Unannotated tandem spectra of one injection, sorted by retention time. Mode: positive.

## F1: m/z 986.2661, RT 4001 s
x=281.0345 y=60
x=281.9442 y=49
x=282.9772 y=91
x=357.0829 y=53
x=431.0502 y=100
x=431.9937 y=90
x=433.0081 y=86
x=505.0911 y=64
x=506.0866 y=70
x=507.0436 y=90

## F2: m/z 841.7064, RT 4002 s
x=183.9896 y=100
x=493.5238 y=4
x=494.4313 y=14
x=495.4572 y=17
x=496.4172 y=10
x=656.5189 y=7
x=781.6863 y=4
x=782.6342 y=17
x=823.7067 y=30
x=824.6755 y=27

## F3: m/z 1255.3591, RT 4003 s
x=908.2766 y=2
x=909.2627 y=1
x=982.0497 y=1
x=983.4398 y=1
x=984.2736 y=1
x=1132.1584 y=2
x=1204.7632 y=3
x=1205.6127 y=16
x=1206.3209 y=100
x=1206.9697 y=2

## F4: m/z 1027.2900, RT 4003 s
x=356.1792 y=26
x=518.7994 y=30
x=627.4205 y=38
x=698.7448 y=24
x=910.9271 y=27
x=932.9207 y=24
x=967.2313 y=27
x=969.9203 y=27
x=978.2465 y=35
x=995.7660 y=100

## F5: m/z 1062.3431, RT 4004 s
x=479.1051 y=44
x=549.1455 y=38
x=605.5378 y=38
x=685.8887 y=30
x=733.4871 y=59
x=805.7816 y=39
x=1017.9763 y=33
x=1027.9683 y=32
x=1030.0812 y=32
x=1043.8666 y=100

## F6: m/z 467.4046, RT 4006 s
x=109.0460 y=39
x=111.1145 y=10
x=123.1555 y=20
x=137.1077 y=16
x=155.1484 y=22
x=165.1214 y=7
x=183.0938 y=99
x=193.2437 y=7
x=211.1483 y=100
x=239.2478 y=25

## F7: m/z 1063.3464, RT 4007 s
x=750.8876 y=32
x=780.9937 y=33
x=837.6504 y=40
x=885.4283 y=33
x=968.9139 y=38
x=986.5120 y=54
x=1005.6858 y=84
x=1045.9209 y=44
x=1047.0266 y=100
x=1048.0060 y=31

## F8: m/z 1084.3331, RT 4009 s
x=237.0051 y=100
x=238.0505 y=41
x=281.0622 y=8
x=311.1290 y=17
x=341.0664 y=9
x=355.1738 y=11
x=429.0441 y=11
x=445.2050 y=8
x=459.1904 y=9
x=682.1853 y=11

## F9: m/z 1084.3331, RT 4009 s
x=237.0121 y=100
x=281.1418 y=11
x=311.0991 y=28
x=355.0340 y=13
x=371.1489 y=11
x=429.0457 y=8
x=445.2354 y=7
x=607.2002 y=9
x=681.2054 y=12
x=829.1611 y=8

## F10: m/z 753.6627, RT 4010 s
x=364.1920 y=84
x=365.2269 y=83
x=389.3026 y=30
x=390.2811 y=34
x=392.2838 y=89
x=393.2192 y=76
x=612.5961 y=60
x=694.4850 y=25
x=695.4861 y=53
x=735.6732 y=100

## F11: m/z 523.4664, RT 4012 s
x=109.0267 y=12
x=123.0945 y=24
x=137.0824 y=21
x=151.1537 y=9
x=196.9571 y=9
x=211.1121 y=100
x=221.1868 y=7
x=239.1439 y=94
x=505.4841 y=14
x=506.5349 y=8

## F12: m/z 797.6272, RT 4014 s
x=95.0849 y=4
x=109.1004 y=5
x=123.1160 y=4
x=135.1160 y=4
x=184.0719 y=28
x=196.0714 y=10
x=197.0792 y=100
x=198.0826 y=36
x=199.0842 y=5
x=797.6306 y=91

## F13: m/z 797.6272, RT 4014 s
x=196.9766 y=100
x=197.9622 y=37
x=597.5306 y=22
x=600.5425 y=22
x=601.6279 y=20
x=715.6130 y=24
x=765.5903 y=42
x=766.5686 y=18
x=779.5704 y=49
x=797.6320 y=65

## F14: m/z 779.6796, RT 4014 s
x=98.9171 y=6
x=109.1003 y=6
x=131.1258 y=6
x=146.9806 y=23
x=184.0719 y=34
x=466.9642 y=7
x=472.5155 y=6
x=655.6149 y=100
x=747.5960 y=8
x=765.3165 y=6

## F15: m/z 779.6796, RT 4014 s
x=393.2896 y=6
x=654.6643 y=8
x=655.6262 y=100
x=656.7078 y=32
x=721.5663 y=11
x=744.7512 y=40
x=747.5780 y=15
x=761.5859 y=15
x=762.6420 y=9
x=779.6748 y=63

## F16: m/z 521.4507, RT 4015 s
x=135.1346 y=8
x=183.1296 y=22
x=211.1196 y=9
x=237.1650 y=13
x=247.2199 y=13
x=257.1764 y=12
x=265.2205 y=60
x=321.2311 y=11
x=503.4401 y=9
x=521.4442 y=100

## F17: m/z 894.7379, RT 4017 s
x=184.0486 y=100
x=593.5311 y=14
x=621.6395 y=16
x=646.5176 y=13
x=709.6907 y=21
x=753.6715 y=70
x=834.7017 y=13
x=835.6254 y=14
x=876.7402 y=19
x=877.7816 y=36

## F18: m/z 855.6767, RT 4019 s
x=184.1159 y=19
x=313.3463 y=7
x=534.5332 y=8
x=692.8138 y=9
x=714.6886 y=100
x=796.8440 y=26
x=797.6991 y=90
x=837.8101 y=28
x=838.7854 y=36
x=839.7075 y=7

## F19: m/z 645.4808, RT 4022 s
x=197.0153 y=100
x=359.2737 y=10
x=361.2506 y=11
x=385.2175 y=30
x=449.3830 y=12
x=535.4000 y=9
x=549.4243 y=9
x=563.4263 y=12
x=613.4766 y=26
x=627.5079 y=46

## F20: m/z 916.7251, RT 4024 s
x=569.4234 y=12
x=570.4733 y=14
x=571.4708 y=19
x=595.4902 y=12
x=596.5655 y=15
x=597.4809 y=100
x=599.4999 y=8
x=619.4487 y=21
x=621.4799 y=21
x=899.6631 y=95

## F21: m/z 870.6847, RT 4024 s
x=183.9872 y=100
x=541.3580 y=4
x=542.4948 y=5
x=589.4283 y=5
x=606.4604 y=4
x=642.4891 y=4
x=670.5284 y=5
x=685.6906 y=13
x=852.6078 y=6
x=870.6970 y=58

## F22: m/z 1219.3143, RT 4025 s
x=267.0137 y=45
x=280.9684 y=51
x=311.0222 y=100
x=341.0353 y=49
x=355.1590 y=52
x=371.1332 y=39
x=385.1694 y=67
x=387.1124 y=45
x=429.2401 y=55
x=430.0900 y=55

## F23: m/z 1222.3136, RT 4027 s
x=270.0953 y=40
x=281.1777 y=86
x=311.1923 y=100
x=312.3218 y=36
x=313.1321 y=47
x=357.1062 y=56
x=386.2535 y=50
x=430.0505 y=54
x=447.1624 y=37
x=641.6799 y=41

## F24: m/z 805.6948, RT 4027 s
x=106.8906 y=3
x=124.9990 y=4
x=128.9664 y=3
x=142.1216 y=17
x=184.0717 y=100
x=185.0760 y=12
x=186.0748 y=3
x=211.7694 y=3
x=355.9589 y=3
x=622.4647 y=4

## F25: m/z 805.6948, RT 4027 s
x=184.0323 y=100
x=520.5349 y=18
x=664.1097 y=49
x=664.7247 y=61
x=681.7445 y=40
x=746.5311 y=51
x=747.4437 y=27
x=786.8932 y=21
x=787.7639 y=98
x=788.6321 y=43

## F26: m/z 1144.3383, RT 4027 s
x=149.0436 y=5
x=223.0619 y=17
x=224.0582 y=2
x=225.0404 y=7
x=237.0772 y=100
x=238.0782 y=19
x=281.0471 y=2
x=299.0593 y=3
x=311.0942 y=3
x=917.0721 y=2

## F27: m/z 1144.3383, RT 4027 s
x=236.9857 y=100
x=238.0598 y=25
x=281.0101 y=39
x=311.1317 y=51
x=312.1129 y=27
x=354.9733 y=30
x=429.0788 y=38
x=608.2690 y=36
x=1038.2701 y=62
x=1126.2239 y=42

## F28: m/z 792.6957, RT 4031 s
x=493.4551 y=32
x=494.4627 y=53
x=495.4456 y=54
x=520.4852 y=41
x=521.4854 y=48
x=574.5383 y=53
x=575.5081 y=84
x=603.5514 y=24
x=757.6847 y=16
x=775.6974 y=100

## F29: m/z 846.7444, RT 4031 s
x=100.1115 y=9
x=109.1007 y=1
x=124.9989 y=3
x=184.0719 y=100
x=185.0755 y=18
x=186.0763 y=6
x=520.4454 y=1
x=542.4189 y=1
x=566.4213 y=2
x=646.4828 y=2

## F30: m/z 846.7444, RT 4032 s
x=184.0050 y=96
x=467.4616 y=22
x=541.4449 y=22
x=542.3920 y=50
x=565.4562 y=25
x=566.4651 y=38
x=618.5128 y=21
x=646.5291 y=73
x=661.6801 y=29
x=705.6672 y=100

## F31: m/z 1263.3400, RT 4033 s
x=307.0291 y=27
x=415.0073 y=25
x=746.9650 y=21
x=947.0824 y=19
x=964.9087 y=19
x=972.8396 y=21
x=1200.2192 y=58
x=1214.3431 y=100
x=1227.9020 y=19
x=1233.1624 y=15

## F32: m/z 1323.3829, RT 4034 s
x=115.0182 y=6
x=163.0591 y=8
x=223.0632 y=13
x=225.0391 y=6
x=237.0773 y=100
x=238.0774 y=17
x=239.0747 y=9
x=255.9741 y=6
x=895.3177 y=6
x=1021.9750 y=6

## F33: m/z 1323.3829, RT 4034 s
x=163.0588 y=7
x=223.0617 y=10
x=223.1334 y=5
x=225.0417 y=7
x=237.0770 y=100
x=238.0782 y=14
x=299.0610 y=8
x=324.6647 y=5
x=656.1844 y=6
x=1089.2450 y=5

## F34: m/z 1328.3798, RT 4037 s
x=1054.4231 y=1
x=1055.3654 y=2
x=1056.3424 y=2
x=1057.2788 y=3
x=1277.2084 y=2
x=1278.4642 y=19
x=1279.2825 y=100
x=1280.0553 y=2

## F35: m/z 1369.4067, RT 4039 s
x=504.1257 y=15
x=686.7577 y=14
x=732.3905 y=13
x=808.7303 y=15
x=844.6531 y=17
x=894.3478 y=14
x=1021.8997 y=20
x=1245.1941 y=18
x=1292.4159 y=31
x=1320.3654 y=100

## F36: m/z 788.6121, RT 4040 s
x=183.9711 y=100
x=184.9877 y=3
x=467.4076 y=6
x=515.4445 y=5
x=523.4414 y=48
x=543.4539 y=5
x=603.5712 y=3
x=647.5819 y=3
x=770.6625 y=6
x=771.6216 y=13

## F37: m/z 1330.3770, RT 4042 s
x=983.2169 y=1
x=1056.3081 y=2
x=1057.2179 y=2
x=1058.3042 y=2
x=1059.3911 y=3
x=1279.8292 y=6
x=1280.6543 y=17
x=1281.2981 y=100
x=1282.0907 y=2
x=1312.2531 y=1

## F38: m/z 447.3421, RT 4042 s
x=83.1165 y=2
x=85.1114 y=17
x=99.0659 y=15
x=141.0551 y=70
x=149.0213 y=5
x=288.0226 y=3
x=289.0927 y=100
x=307.1562 y=34
x=429.4711 y=5
x=431.1566 y=6

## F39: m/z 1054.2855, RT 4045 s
x=149.0437 y=75
x=221.0825 y=78
x=225.0408 y=67
x=239.0930 y=56
x=281.0489 y=49
x=285.0077 y=48
x=299.0593 y=88
x=355.0672 y=100
x=356.0680 y=49
x=359.0255 y=67

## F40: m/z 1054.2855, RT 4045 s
x=149.0437 y=77
x=221.0826 y=69
x=225.0409 y=65
x=239.0930 y=46
x=281.0489 y=51
x=285.0075 y=71
x=299.0593 y=100
x=344.9737 y=35
x=355.0672 y=50
x=359.0255 y=62

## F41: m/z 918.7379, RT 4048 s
x=571.5042 y=23
x=572.4739 y=54
x=573.4855 y=54
x=596.4681 y=15
x=597.5312 y=23
x=598.5030 y=29
x=599.4852 y=32
x=623.5291 y=13
x=647.5116 y=11
x=901.7115 y=100

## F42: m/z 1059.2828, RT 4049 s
x=282.0925 y=28
x=283.0627 y=35
x=355.0568 y=61
x=356.0784 y=68
x=357.0489 y=100
x=358.0993 y=55
x=431.1169 y=37
x=432.1013 y=34
x=505.1025 y=35
x=506.0928 y=43

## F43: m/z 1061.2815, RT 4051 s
x=149.0439 y=100
x=221.0828 y=68
x=225.0400 y=57
x=299.0585 y=59
x=300.0591 y=54
x=301.0565 y=76
x=356.0679 y=49
x=357.0647 y=75
x=358.0639 y=58
x=361.0236 y=71

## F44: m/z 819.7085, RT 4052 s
x=184.0267 y=15
x=519.4363 y=7
x=520.4155 y=16
x=521.4513 y=26
x=522.4677 y=21
x=600.5226 y=8
x=601.5308 y=20
x=602.5070 y=22
x=801.7128 y=8
x=802.6980 y=100

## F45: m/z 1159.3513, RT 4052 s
x=149.0432 y=2
x=163.0600 y=2
x=221.0825 y=2
x=223.0614 y=7
x=224.0612 y=2
x=225.0416 y=3
x=237.0771 y=100
x=238.0781 y=18
x=239.0741 y=13
x=311.0945 y=5

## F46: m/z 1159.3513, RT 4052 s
x=237.0686 y=100
x=238.0789 y=33
x=311.1030 y=51
x=313.1803 y=22
x=355.0603 y=46
x=506.3495 y=25
x=549.3385 y=22
x=681.3380 y=39
x=905.1650 y=23
x=1100.8425 y=25

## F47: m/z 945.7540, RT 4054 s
x=598.4972 y=38
x=599.4727 y=60
x=600.4977 y=45
x=617.4339 y=18
x=623.5037 y=16
x=624.4969 y=22
x=625.5131 y=21
x=626.4878 y=19
x=648.4907 y=16
x=928.7200 y=100

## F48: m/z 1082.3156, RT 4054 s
x=319.3946 y=9
x=355.2552 y=15
x=506.3632 y=100
x=523.3450 y=22
x=810.1204 y=9
x=897.7067 y=11
x=978.2729 y=11
x=981.7819 y=9
x=1024.8507 y=26
x=1051.7097 y=23

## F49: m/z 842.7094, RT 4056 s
x=184.0178 y=9
x=495.4612 y=19
x=496.4641 y=47
x=497.4413 y=37
x=545.4618 y=37
x=571.4616 y=7
x=599.5111 y=29
x=625.5260 y=8
x=807.6979 y=7
x=825.7170 y=100

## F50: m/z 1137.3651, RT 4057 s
x=379.4105 y=55
x=485.3323 y=100
x=752.5311 y=47
x=843.6284 y=62
x=912.1334 y=54
x=1080.2277 y=57
x=1094.7834 y=52
x=1101.9750 y=95
x=1120.1576 y=76
x=1121.1641 y=63

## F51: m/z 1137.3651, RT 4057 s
x=511.4990 y=80
x=513.4053 y=63
x=530.3667 y=49
x=535.3381 y=47
x=550.5671 y=60
x=551.3293 y=50
x=881.9041 y=61
x=1011.1049 y=44
x=1062.8273 y=43
x=1119.0454 y=100

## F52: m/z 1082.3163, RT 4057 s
x=355.0692 y=19
x=470.3507 y=15
x=506.4044 y=98
x=1003.9958 y=17
x=1022.3861 y=33
x=1023.0159 y=18
x=1037.2856 y=19
x=1064.0640 y=100
x=1065.0226 y=31
x=1066.3125 y=29

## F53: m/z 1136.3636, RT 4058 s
x=507.3305 y=62
x=508.3527 y=73
x=523.3357 y=62
x=524.4382 y=56
x=554.3287 y=40
x=1055.2787 y=40
x=1076.8510 y=100
x=1077.9225 y=54
x=1093.9471 y=42
x=1119.0587 y=46

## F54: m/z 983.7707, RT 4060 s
x=281.0877 y=19
x=430.0884 y=19
x=636.5599 y=33
x=637.5212 y=70
x=638.5677 y=37
x=648.5624 y=18
x=649.5415 y=23
x=951.8401 y=14
x=965.9337 y=30
x=966.7589 y=100

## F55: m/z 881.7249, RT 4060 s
x=583.5726 y=9
x=584.4571 y=15
x=586.5702 y=8
x=597.4778 y=8
x=598.4845 y=11
x=625.5630 y=8
x=740.6193 y=37
x=846.8154 y=7
x=863.6978 y=16
x=864.7137 y=100

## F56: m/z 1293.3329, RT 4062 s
x=281.0469 y=50
x=311.0921 y=55
x=313.0685 y=33
x=340.9778 y=30
x=355.1502 y=100
x=429.0754 y=43
x=429.9854 y=31
x=431.1501 y=40
x=446.0835 y=35
x=905.3386 y=40

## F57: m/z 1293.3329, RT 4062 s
x=311.0759 y=72
x=340.9293 y=40
x=355.0693 y=100
x=356.1248 y=95
x=371.0506 y=87
x=429.0884 y=94
x=519.1945 y=42
x=755.2202 y=42
x=830.2001 y=36
x=978.2560 y=42

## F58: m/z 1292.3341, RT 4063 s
x=311.0717 y=83
x=341.0532 y=53
x=355.1039 y=100
x=371.1648 y=41
x=429.1383 y=77
x=459.1971 y=48
x=829.2196 y=33
x=903.1161 y=35
x=977.2679 y=47
x=1243.1855 y=33

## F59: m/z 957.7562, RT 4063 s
x=610.6567 y=8
x=611.5541 y=8
x=612.6022 y=8
x=623.6146 y=15
x=624.5695 y=27
x=636.5504 y=20
x=639.5870 y=8
x=686.6620 y=9
x=939.9330 y=26
x=940.7639 y=100

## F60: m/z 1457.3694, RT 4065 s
x=385.2631 y=5
x=489.0732 y=13
x=728.1685 y=7
x=756.3098 y=4
x=1186.3992 y=25
x=1406.6359 y=4
x=1408.3990 y=100
x=1413.2645 y=9
x=1425.1479 y=16
x=1439.0001 y=20

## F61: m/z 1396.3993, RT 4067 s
x=223.0626 y=11
x=237.0772 y=100
x=238.0780 y=19
x=311.0969 y=6
x=524.9599 y=4
x=669.1176 y=4
x=687.7845 y=4
x=750.5044 y=5
x=984.7004 y=5
x=1297.2921 y=5

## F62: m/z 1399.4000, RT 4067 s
x=163.0599 y=5
x=221.0828 y=5
x=223.0617 y=10
x=225.0407 y=9
x=237.0774 y=100
x=238.0779 y=26
x=239.0745 y=15
x=299.0585 y=6
x=311.0948 y=8
x=355.0714 y=3

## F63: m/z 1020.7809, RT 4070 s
x=388.2685 y=11
x=672.5615 y=14
x=673.5457 y=35
x=674.5529 y=65
x=675.5338 y=77
x=697.5667 y=17
x=698.5551 y=59
x=699.5287 y=67
x=701.5614 y=14
x=1003.7612 y=100

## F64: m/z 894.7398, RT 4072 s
x=547.4871 y=22
x=548.4860 y=56
x=549.4886 y=48
x=573.4823 y=21
x=574.4885 y=38
x=575.4836 y=38
x=597.5170 y=10
x=599.5101 y=10
x=649.5061 y=12
x=877.7006 y=100

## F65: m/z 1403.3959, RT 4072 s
x=835.3661 y=1
x=1057.4622 y=2
x=1130.3287 y=3
x=1131.3267 y=1
x=1132.3792 y=3
x=1353.1310 y=9
x=1354.3655 y=100
x=1403.3813 y=13

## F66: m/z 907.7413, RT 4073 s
x=429.1669 y=23
x=430.0946 y=17
x=561.4691 y=13
x=574.4982 y=23
x=609.5552 y=11
x=610.5802 y=16
x=766.8029 y=12
x=889.7012 y=15
x=890.7280 y=100
x=907.7325 y=40

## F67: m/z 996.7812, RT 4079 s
x=647.4935 y=7
x=648.5170 y=17
x=649.5748 y=43
x=650.5563 y=76
x=651.5400 y=79
x=676.5628 y=11
x=677.5566 y=13
x=698.5402 y=11
x=699.5427 y=16
x=979.7246 y=100

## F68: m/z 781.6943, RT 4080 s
x=183.9681 y=100
x=392.3468 y=44
x=393.3810 y=21
x=469.4723 y=30
x=507.4575 y=44
x=525.5121 y=39
x=640.5721 y=20
x=722.6686 y=24
x=746.6017 y=43
x=763.6760 y=52

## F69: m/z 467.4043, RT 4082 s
x=95.1320 y=6
x=109.0342 y=41
x=111.1317 y=7
x=123.0653 y=19
x=137.0951 y=17
x=155.0166 y=38
x=183.0870 y=86
x=193.1034 y=7
x=211.1198 y=100
x=239.1373 y=40

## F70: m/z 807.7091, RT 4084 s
x=156.8370 y=4
x=160.9480 y=4
x=184.0717 y=100
x=185.0744 y=12
x=283.0861 y=4
x=313.2484 y=6
x=335.3021 y=4
x=476.8216 y=4
x=643.9409 y=4
x=651.7435 y=5

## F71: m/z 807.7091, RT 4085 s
x=183.9598 y=100
x=313.2819 y=62
x=477.4052 y=28
x=495.4593 y=41
x=523.4860 y=29
x=524.4708 y=24
x=533.4899 y=43
x=551.5591 y=48
x=789.7631 y=47
x=790.6904 y=27

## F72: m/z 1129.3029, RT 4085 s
x=149.0436 y=89
x=221.0824 y=100
x=225.0408 y=80
x=239.0930 y=61
x=281.0487 y=48
x=285.0073 y=52
x=299.0592 y=94
x=355.0669 y=95
x=356.0678 y=39
x=359.0251 y=88

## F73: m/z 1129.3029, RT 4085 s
x=149.0436 y=100
x=167.0540 y=32
x=221.0823 y=72
x=225.0409 y=84
x=239.0927 y=47
x=281.0485 y=44
x=285.0073 y=72
x=299.0591 y=90
x=355.0665 y=35
x=359.0252 y=67

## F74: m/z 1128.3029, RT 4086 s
x=149.0436 y=37
x=221.0824 y=60
x=225.0409 y=39
x=239.0929 y=41
x=281.0487 y=33
x=299.0592 y=64
x=355.0672 y=100
x=359.0252 y=62
x=415.0341 y=27
x=429.0850 y=38

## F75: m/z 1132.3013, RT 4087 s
x=280.9874 y=32
x=340.9439 y=38
x=355.0463 y=68
x=356.0305 y=49
x=357.0101 y=77
x=429.0673 y=59
x=430.0493 y=62
x=431.0481 y=100
x=432.1356 y=43
x=505.0290 y=30

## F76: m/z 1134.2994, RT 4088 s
x=343.0351 y=34
x=355.0510 y=46
x=356.0491 y=47
x=357.1272 y=90
x=358.0541 y=52
x=429.1340 y=37
x=430.1120 y=54
x=431.0861 y=100
x=432.0671 y=67
x=433.0847 y=57

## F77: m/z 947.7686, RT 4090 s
x=599.5059 y=14
x=600.5259 y=45
x=601.5148 y=68
x=602.5026 y=46
x=619.4401 y=44
x=645.4835 y=48
x=649.5060 y=20
x=650.5122 y=20
x=691.4641 y=39
x=930.6981 y=100

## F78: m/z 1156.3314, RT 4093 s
x=528.4648 y=20
x=547.3100 y=26
x=740.5353 y=21
x=875.2512 y=20
x=1081.9589 y=20
x=1110.2612 y=29
x=1111.0979 y=17
x=1138.0344 y=50
x=1138.7371 y=17
x=1156.3459 y=100

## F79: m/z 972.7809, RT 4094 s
x=623.5139 y=9
x=624.5710 y=22
x=625.5046 y=23
x=626.5249 y=12
x=649.5261 y=12
x=650.4955 y=14
x=651.5903 y=18
x=675.5338 y=11
x=677.5396 y=11
x=955.7512 y=100

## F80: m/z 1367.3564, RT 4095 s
x=141.1373 y=3
x=149.0450 y=3
x=223.0603 y=11
x=237.0772 y=100
x=238.0782 y=15
x=239.0738 y=14
x=311.0926 y=7
x=359.0315 y=3
x=383.1856 y=3
x=487.8639 y=3

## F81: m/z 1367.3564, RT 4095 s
x=281.0092 y=30
x=310.9653 y=40
x=355.0507 y=100
x=355.9367 y=35
x=371.1442 y=48
x=429.0947 y=55
x=608.1501 y=32
x=977.2715 y=30
x=979.3574 y=55
x=1053.3125 y=45

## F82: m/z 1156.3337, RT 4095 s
x=325.0922 y=78
x=355.0465 y=45
x=429.1919 y=52
x=473.1476 y=50
x=506.3081 y=60
x=547.1195 y=45
x=1111.1993 y=32
x=1113.4818 y=29
x=1128.3463 y=27
x=1140.4023 y=100

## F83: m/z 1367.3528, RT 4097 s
x=162.7979 y=6
x=223.0608 y=12
x=225.0380 y=6
x=237.0772 y=100
x=238.0769 y=17
x=435.0018 y=6
x=472.1345 y=5
x=678.5757 y=5
x=699.7461 y=7
x=1179.7114 y=5

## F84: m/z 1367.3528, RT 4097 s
x=311.0730 y=62
x=341.0204 y=34
x=355.1495 y=50
x=429.0341 y=100
x=459.1313 y=46
x=829.1316 y=36
x=904.2263 y=29
x=978.2106 y=59
x=1051.0698 y=32
x=1052.2605 y=29

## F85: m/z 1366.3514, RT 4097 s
x=311.0509 y=54
x=355.0310 y=74
x=385.0591 y=42
x=429.0890 y=100
x=459.1782 y=48
x=533.1315 y=52
x=607.0604 y=52
x=903.2234 y=42
x=977.2737 y=43
x=1051.3645 y=63

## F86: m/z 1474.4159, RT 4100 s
x=474.1051 y=6
x=757.0916 y=4
x=907.1864 y=7
x=977.3740 y=8
x=1055.3491 y=5
x=1128.1310 y=8
x=1202.2095 y=10
x=1203.3151 y=6
x=1424.5876 y=39
x=1425.4115 y=100

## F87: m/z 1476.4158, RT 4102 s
x=388.2096 y=1
x=431.1337 y=2
x=536.2112 y=2
x=1129.2994 y=4
x=1201.3553 y=13
x=1202.5815 y=7
x=1204.3328 y=4
x=1206.3293 y=3
x=1426.3427 y=5
x=1427.2700 y=100

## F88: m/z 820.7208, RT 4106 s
x=520.4962 y=39
x=521.4877 y=55
x=522.5217 y=46
x=523.5171 y=51
x=549.5153 y=19
x=574.5456 y=21
x=575.5457 y=29
x=602.5695 y=41
x=603.5621 y=68
x=803.7350 y=100

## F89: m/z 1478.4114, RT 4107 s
x=314.3515 y=3
x=1131.5094 y=6
x=1428.5120 y=15
x=1429.5120 y=30
x=1478.3939 y=100

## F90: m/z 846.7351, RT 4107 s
x=547.4768 y=11
x=548.4761 y=27
x=549.4924 y=30
x=574.4841 y=5
x=575.4871 y=8
x=599.5349 y=4
x=600.5093 y=16
x=601.5168 y=22
x=811.7162 y=7
x=829.7072 y=100

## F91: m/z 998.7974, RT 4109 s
x=649.5663 y=17
x=650.5068 y=41
x=651.5401 y=51
x=652.5836 y=30
x=653.5244 y=17
x=671.5972 y=11
x=700.5200 y=12
x=701.6290 y=15
x=963.7772 y=6
x=981.7971 y=100

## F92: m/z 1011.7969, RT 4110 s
x=623.5946 y=18
x=648.5820 y=17
x=649.6400 y=44
x=650.5249 y=100
x=665.5075 y=55
x=666.6137 y=75
x=712.6615 y=24
x=976.7767 y=33
x=993.8354 y=72
x=994.8358 y=75

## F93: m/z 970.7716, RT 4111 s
x=623.5641 y=19
x=624.5707 y=37
x=625.5500 y=100
x=627.5229 y=6
x=647.5071 y=11
x=649.5619 y=17
x=651.5963 y=21
x=673.5615 y=10
x=935.7428 y=5
x=953.7375 y=61

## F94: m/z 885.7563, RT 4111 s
x=337.2972 y=9
x=531.4991 y=14
x=549.5568 y=27
x=550.4545 y=9
x=567.5137 y=11
x=588.5468 y=8
x=850.7738 y=8
x=867.6844 y=32
x=868.6990 y=48
x=885.7440 y=100

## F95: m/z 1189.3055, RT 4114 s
x=281.1015 y=96
x=282.0962 y=33
x=341.0431 y=53
x=355.0106 y=95
x=357.0392 y=40
x=429.1254 y=100
x=430.1509 y=56
x=503.1086 y=59
x=504.1356 y=58
x=505.0881 y=53

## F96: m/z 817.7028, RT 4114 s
x=184.0150 y=100
x=185.0109 y=12
x=185.9950 y=5
x=496.5454 y=2
x=552.5961 y=2
x=600.6052 y=3
x=782.6885 y=2
x=798.8599 y=3
x=799.6959 y=16
x=800.7614 y=7

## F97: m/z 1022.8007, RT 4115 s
x=649.5400 y=10
x=675.5818 y=55
x=676.5563 y=43
x=677.5687 y=49
x=699.5647 y=20
x=700.5482 y=14
x=701.5598 y=17
x=725.4801 y=6
x=987.8771 y=7
x=1005.8038 y=100

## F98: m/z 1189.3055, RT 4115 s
x=264.9459 y=15
x=281.0040 y=31
x=340.9886 y=34
x=342.0466 y=17
x=355.0846 y=53
x=356.0510 y=17
x=429.1389 y=100
x=430.0330 y=43
x=503.0067 y=43
x=504.1506 y=44

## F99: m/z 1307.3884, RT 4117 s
x=311.0110 y=45
x=312.1100 y=45
x=341.9791 y=47
x=355.1588 y=100
x=357.0959 y=48
x=385.1695 y=52
x=607.2837 y=79
x=978.9124 y=77
x=1201.3254 y=55
x=1275.4186 y=56

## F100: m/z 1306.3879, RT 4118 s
x=311.1323 y=100
x=355.1877 y=58
x=371.2911 y=62
x=429.0682 y=53
x=459.1119 y=62
x=607.2495 y=47
x=681.2308 y=64
x=903.3900 y=49
x=977.3754 y=44
x=1199.3136 y=40

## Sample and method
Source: Mus musculus
Preparation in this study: Modified Folch chloroform-methanol-water extraction; lipid layer in methanol; nanoUPLC HSS T3 column, 90 min gradient; Velos Orbitrap, HCD and CID, positive mode.
Method: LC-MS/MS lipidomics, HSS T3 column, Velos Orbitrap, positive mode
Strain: C57BL/6J
Material: lung
Title: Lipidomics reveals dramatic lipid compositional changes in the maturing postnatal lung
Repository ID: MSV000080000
